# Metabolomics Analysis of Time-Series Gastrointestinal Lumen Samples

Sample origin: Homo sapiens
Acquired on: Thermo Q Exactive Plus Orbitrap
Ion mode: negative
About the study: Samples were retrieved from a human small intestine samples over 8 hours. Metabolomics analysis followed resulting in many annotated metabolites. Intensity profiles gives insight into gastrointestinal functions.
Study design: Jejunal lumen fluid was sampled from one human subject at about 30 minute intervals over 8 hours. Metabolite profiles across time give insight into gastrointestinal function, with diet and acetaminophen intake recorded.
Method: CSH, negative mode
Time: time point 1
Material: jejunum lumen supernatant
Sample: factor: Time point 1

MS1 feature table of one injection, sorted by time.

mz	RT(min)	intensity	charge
114.935	3.13	6.1e4	-
172.961	3.13	5.5e4	-
292.890	3.14	2.7e5	-
212.045	3.14	1.4e5	-
288.908	3.14	3.2e5	-
233.923	3.14	2.3e5	-
212.099	3.14	1.6e5	-
370.867	3.14	1.4e5	-
291.006	3.14	1.3e5	-
305.022	3.14	9.7e4	-
262.020	3.15	1.7e5	-
474.852	3.15	1.0e5	-
287.910	3.15	9.3e4	-
118.968	3.15	5.6e4	-
115.919	3.15	5.5e4	-
137.026	3.15	2.9e5	-
427.233	3.15	2.8e5	-
409.243	3.15	1.9e5	-
136.935	3.15	5.5e4	-
176.948	3.16	3.1e5	-
439.282	3.17	2.4e5	-
482.331	3.17	1.7e5	-
171.101	3.17	1.3e5	-
344.929	3.17	1.0e5	-
492.360	3.18	2.8e5	-
344.134	3.18	2.2e5	-
477.278	3.18	1.3e5	-
211.226	3.19	3.2e5	-
486.310	3.19	2.6e5	-
316.103	3.19	1.8e5	-
197.047	3.19	1.5e5	-
383.173	3.19	1.3e5	-
311.167	3.19	3.8e5	-
325.183	3.19	3.6e5	-
463.305	3.19	3.5e5	-
114.329	3.19	3.5e5	-
483.326	3.19	3.2e5	-
725.572	3.19	3.1e5	-
114.331	3.19	2.4e5	-
298.129	3.19	2.2e5	-
445.352	3.19	2.0e5	-
395.274	3.19	1.9e5	-
409.289	3.19	7.2e4	-
166.031	3.20	2.6e5	-
226.089	3.20	1.5e5	-
287.993	3.20	7.1e4	-
421.298	3.21	3.4e5	-
220.019	3.21	2.3e5	-
199.169	3.21	1.3e5	-
341.221	3.22	4.1e5	-
383.242	3.22	3.5e5	-
256.235	3.22	2.8e5	-
729.623	3.22	2.4e5	-
374.893	3.25	1.2e5	-
114.935	3.25	5.9e4	-
242.984	3.25	8.5e4	-
445.220	3.26	4.2e5	-
116.971	3.26	1.8e5	-
292.945	3.26	1.3e5	-
394.261	3.27	1.7e5	-
287.910	3.27	1.0e5	-
226.053	3.27	5.5e4	-
418.911	3.28	1.0e5	-
206.162	3.28	5.8e4	-
240.944	3.29	1.1e5	-
299.005	3.29	9.7e4	-
309.279	3.29	6.2e4	-
434.337	3.30	1.1e5	-
141.012	3.30	7.7e4	-
171.138	3.30	1.6e5	-
366.992	3.30	5.8e4	-
212.051	3.31	2.4e5	-
212.099	3.31	2.3e5	-
142.977	3.31	1.2e5	-
222.016	3.31	6.2e4	-
297.152	3.31	5.6e4	-
213.089	3.32	1.6e5	-
262.020	3.33	2.4e5	-
304.210	3.33	1.2e5	-
209.933	3.33	1.1e5	-
218.005	3.33	1.1e5	-
212.048	3.33	1.6e5	-
142.039	3.33	5.5e4	-
213.132	3.34	1.4e5	-
175.952	3.34	1.0e5	-
420.322	3.34	9.5e4	-
414.886	3.35	1.4e5	-
334.105	3.36	8.8e4	-
172.961	3.36	5.5e4	-
404.895	3.36	1.0e5	-
447.217	3.37	2.3e5	-
469.209	3.37	1.1e5	-
146.023	3.37	1.0e5	-
365.266	3.37	5.7e4	-
138.018	3.37	6.1e4	-
156.996	3.38	1.0e5	-
288.908	3.39	3.4e5	-
292.890	3.39	2.7e5	-
396.929	3.39	1.4e5	-
276.942	3.39	1.2e5	-
508.348	3.39	9.9e4	-
440.947	3.39	9.6e4	3
213.089	3.39	1.7e5	-
393.282	3.40	1.8e5	-
118.028	3.40	1.4e5	-
305.022	3.40	1.2e5	-
215.081	3.40	1.1e5	-
446.222	3.41	1.1e5	-
135.034	3.43	2.4e5	-
213.135	3.43	1.6e5	-
246.980	3.43	1.1e5	-
199.169	3.44	1.2e5	-
212.096	3.44	2.5e5	-
218.005	3.44	1.0e5	-
353.087	3.45	6.3e4	-
142.003	3.45	5.8e4	-
213.015	3.45	5.7e4	-
213.019	3.46	1.5e5	-
119.023	3.46	5.6e4	-
409.243	3.46	1.5e5	-
264.016	3.46	1.0e5	-
311.294	3.46	6.0e4	-
212.048	3.47	2.1e5	-
135.034	3.48	2.4e5	-
434.337	3.48	1.0e5	-
420.322	3.48	9.0e4	-
156.996	3.48	5.6e4	-
171.138	3.48	1.5e5	-
276.942	3.48	1.0e5	-
336.909	3.48	1.0e5	-
215.003	3.49	3.1e5	-
297.279	3.49	2.2e5	-
492.360	3.49	1.6e5	-
450.313	3.49	1.4e5	-
426.932	3.49	1.0e5	-
470.267	3.49	9.6e4	-
316.103	3.49	9.6e4	-
137.026	3.49	1.9e5	-
157.085	3.49	1.0e5	-
142.039	3.49	9.0e4	-
139.005	3.50	3.8e5	-
419.318	3.51	2.5e5	-
211.066	3.51	6.1e4	-
137.026	3.52	1.7e5	-
220.019	3.53	1.6e5	-
446.222	3.53	1.1e5	-
138.018	3.53	5.6e4	-
211.226	3.53	2.3e5	-
364.888	3.53	1.3e5	-
694.465	3.54	2.7e5	1
268.900	3.54	1.2e5	-
486.898	3.54	1.0e5	-
440.947	3.54	6.3e4	-
154.942	3.54	6.1e4	-
233.923	3.54	2.3e5	-
431.336	3.56	4.6e5	1
407.292	3.56	1.9e5	-
417.321	3.56	2.2e5	-
118.968	3.56	9.7e4	-
230.048	3.56	5.8e4	-
397.331	3.57	2.4e5	-
215.081	3.57	1.2e5	-
137.026	3.58	1.6e5	-
227.201	3.59	9.8e4	-
276.991	3.60	9.5e4	-
139.005	3.61	3.4e5	-
148.112	3.61	1.7e5	-
202.986	3.62	2.0e5	-
215.081	3.62	5.8e4	-
119.023	3.62	9.2e4	-
218.005	3.62	5.6e4	-
137.026	3.62	1.5e5	-
196.024	3.62	8.5e4	-
412.916	3.62	5.5e4	-
135.034	3.63	2.5e5	-
292.945	3.64	1.5e5	-
316.103	3.64	1.1e5	-
212.102	3.65	1.4e5	-
474.852	3.65	9.6e4	-
339.325	3.66	4.0e5	-
311.168	3.66	1.9e5	-
655.420	3.66	1.2e5	-
353.087	3.66	1.1e5	-
299.993	3.66	5.6e4	-
297.996	3.67	1.6e5	-
129.090	3.68	5.9e4	-
287.910	3.69	1.1e5	-
300.911	3.69	1.1e5	-
240.945	3.69	8.9e4	-
116.024	3.69	8.8e4	-
236.970	3.70	1.0e5	-
464.917	3.70	6.1e4	-
139.005	3.71	3.1e5	-
213.133	3.71	1.6e5	-
116.927	3.71	1.7e5	-
156.996	3.71	1.0e5	-
213.089	3.72	1.6e5	-
215.081	3.72	9.2e4	-
212.052	3.72	1.9e5	-
137.026	3.73	2.1e5	-
483.326	3.73	1.8e5	-
441.279	3.73	1.3e5	-
372.303	3.73	5.7e4	-
439.282	3.74	2.4e5	-
396.347	3.74	2.0e5	-
507.373	3.74	1.6e5	-
305.022	3.74	1.3e5	-
450.313	3.74	1.1e5	-
409.290	3.74	8.6e4	-
332.269	3.74	6.3e4	-
482.332	3.74	1.5e5	-
165.039	3.74	1.1e5	-
211.225	3.75	2.7e5	-
215.067	3.75	7.1e4	-
297.152	3.75	5.7e4	-
459.326	3.75	1.6e5	-
393.283	3.76	1.2e5	-
213.019	3.77	1.5e5	-
434.337	3.77	1.4e5	-
336.963	3.77	1.2e5	-
299.005	3.77	1.0e5	-
115.919	3.77	1.0e5	-
201.701	3.77	9.0e4	-
154.942	3.77	6.0e4	-
393.295	3.78	1.6e5	-
242.984	3.78	1.0e5	-
139.005	3.79	3.7e5	-
135.034	3.79	2.5e5	-
114.935	3.79	9.3e4	-
138.018	3.79	5.6e4	-
118.028	3.79	1.3e5	-
246.980	3.79	1.0e5	-
445.352	3.80	1.4e5	-
465.324	3.80	1.2e5	-
156.979	3.81	8.8e4	-
212.048	3.82	1.9e5	-
364.888	3.82	1.0e5	-
141.012	3.82	1.0e5	-
334.106	3.82	9.8e4	-
230.048	3.82	8.4e4	-
337.310	3.82	2.1e5	-
358.945	3.82	1.1e5	-
212.926	3.83	3.4e5	-
211.226	3.83	2.5e5	-
213.021	3.83	1.4e5	-
794.508	3.83	5.9e4	-
226.054	3.84	6.0e4	-
215.081	3.85	9.5e4	-
172.961	3.87	5.8e4	-
142.039	3.88	1.0e5	-
336.963	3.88	8.6e4	-
212.048	3.88	2.1e5	-
446.222	3.88	5.9e4	-
508.348	3.88	5.7e4	-
137.026	3.89	1.7e5	-
116.971	3.90	2.5e5	-
146.964	3.91	6.2e4	-
346.878	3.91	5.9e4	-
234.920	3.92	3.4e5	-
154.949	3.92	5.5e4	-
211.226	3.93	2.0e5	-
276.991	3.93	1.3e5	-
212.099	3.93	1.9e5	-
366.992	3.93	9.0e4	-
141.012	3.94	1.1e5	-
246.980	3.94	1.0e5	-
264.016	3.94	5.7e4	-
215.081	3.95	1.0e5	-
213.133	3.96	1.6e5	-
137.026	3.96	1.3e5	-
441.279	3.96	1.1e5	-
486.899	3.96	6.0e4	-
142.039	3.96	5.7e4	-
276.942	3.97	1.1e5	-
121.028	3.97	1.1e5	-
119.023	3.97	6.6e4	-
913.581	3.98	4.7e5	1
299.005	3.98	1.0e5	-
482.332	4.00	1.5e5	-
284.989	4.00	6.5e4	-
440.947	4.01	5.5e4	-
212.048	4.02	1.8e5	-
336.963	4.02	1.1e5	-
330.999	4.02	9.6e4	-
418.911	4.03	1.4e5	-
230.048	4.03	6.0e4	-
442.396	4.03	1.2e5	-
154.942	4.03	5.6e4	-
135.034	4.04	2.4e5	-
213.019	4.04	1.4e5	-
171.101	4.04	1.1e5	-
240.944	4.04	1.1e5	-
114.935	4.04	5.9e4	-
211.226	4.05	2.6e5	-
386.341	4.06	1.3e5	-
212.051	4.07	2.5e5	-
118.028	4.07	1.4e5	-
201.024	4.07	1.0e5	-
156.979	4.08	9.8e4	-
246.980	4.08	7.7e4	-
215.080	4.08	7.3e4	-
172.961	4.08	5.7e4	-
213.089	4.10	1.6e5	-
213.136	4.10	1.5e5	-
175.952	4.10	1.0e5	-
138.018	4.12	9.9e4	-
212.102	4.13	1.4e5	-
227.201	4.13	8.6e4	-
213.089	4.14	1.6e5	-
215.081	4.14	7.2e4	-
409.243	4.15	6.0e4	-
214.012	4.15	5.7e4	-
330.999	4.15	8.3e4	-
212.048	4.16	1.9e5	-
418.911	4.16	1.2e5	-
146.023	4.16	1.0e5	-
218.005	4.16	9.9e4	-
146.964	4.18	1.0e5	-
215.081	4.18	7.9e4	-
299.005	4.18	7.3e4	-
211.226	4.19	2.9e5	-
284.267	4.20	1.4e5	-
344.929	4.20	1.4e5	-
135.034	4.20	2.7e5	-
310.901	4.20	2.1e5	-
114.935	4.21	6.0e4	-
290.904	4.21	6.1e4	-
393.294	4.22	1.9e5	-
215.081	4.22	1.1e5	-
115.919	4.22	5.9e4	-
156.996	4.22	5.6e4	-
157.085	4.23	6.1e4	-
240.945	4.25	9.6e4	-
213.133	4.25	1.5e5	-
211.066	4.25	9.2e4	-
227.201	4.26	8.9e4	-
148.112	4.26	1.6e5	-
496.888	4.26	8.5e4	-
336.909	4.27	1.4e5	-
246.980	4.28	9.7e4	-
236.970	4.28	9.2e4	-
212.926	4.29	3.3e5	-
211.226	4.29	3.1e5	-
325.183	4.29	1.6e5	-
213.136	4.29	1.6e5	-
213.022	4.29	1.3e5	-
264.015	4.29	5.5e4	-
493.345	4.30	4.4e5	1
139.005	4.30	4.2e5	-
433.334	4.30	3.0e5	-
419.318	4.30	2.3e5	1
220.019	4.30	1.6e5	-
404.896	4.30	1.4e5	-
409.310	4.30	1.2e5	-
276.942	4.30	6.4e4	-
344.978	4.30	5.7e4	-
199.169	4.31	4.2e5	-
358.150	4.31	4.0e5	1
559.400	4.31	4.0e5	1
293.175	4.31	3.8e5	-
545.385	4.31	3.2e5	1
378.275	4.31	2.9e5	-
501.378	4.31	2.1e5	-
393.283	4.31	2.0e5	1
298.129	4.31	1.5e5	-
230.048	4.31	1.5e5	-
197.047	4.31	1.4e5	-
403.305	4.31	1.3e5	-
648.369	4.31	1.1e5	-
316.103	4.31	1.1e5	-
486.898	4.31	6.3e4	-
269.248	4.31	5.7e4	-
215.081	4.31	5.5e4	-
507.373	4.32	2.4e5	-
344.134	4.32	2.0e5	-
137.026	4.32	1.8e5	-
370.243	4.32	1.5e5	-
394.262	4.32	1.4e5	-
242.984	4.32	1.1e5	-
332.269	4.32	5.9e4	-
445.352	4.32	1.9e5	1
262.926	4.32	1.1e5	-
115.919	4.32	6.1e4	-
500.914	4.32	5.6e4	-
508.348	4.33	1.6e5	-
334.106	4.33	1.4e5	-
440.947	4.33	1.1e5	-
119.023	4.33	6.5e4	-
218.005	4.33	6.1e4	-
322.947	4.33	6.0e4	-
156.942	4.33	2.2e5	-
299.005	4.33	1.0e5	-
218.995	4.33	6.2e4	-
176.948	4.34	3.7e5	-
196.024	4.34	5.7e4	-
116.024	4.35	1.2e5	-
381.372	4.35	3.5e5	-
414.886	4.35	1.3e5	-
374.893	4.36	1.1e5	-
211.066	4.37	6.1e4	-
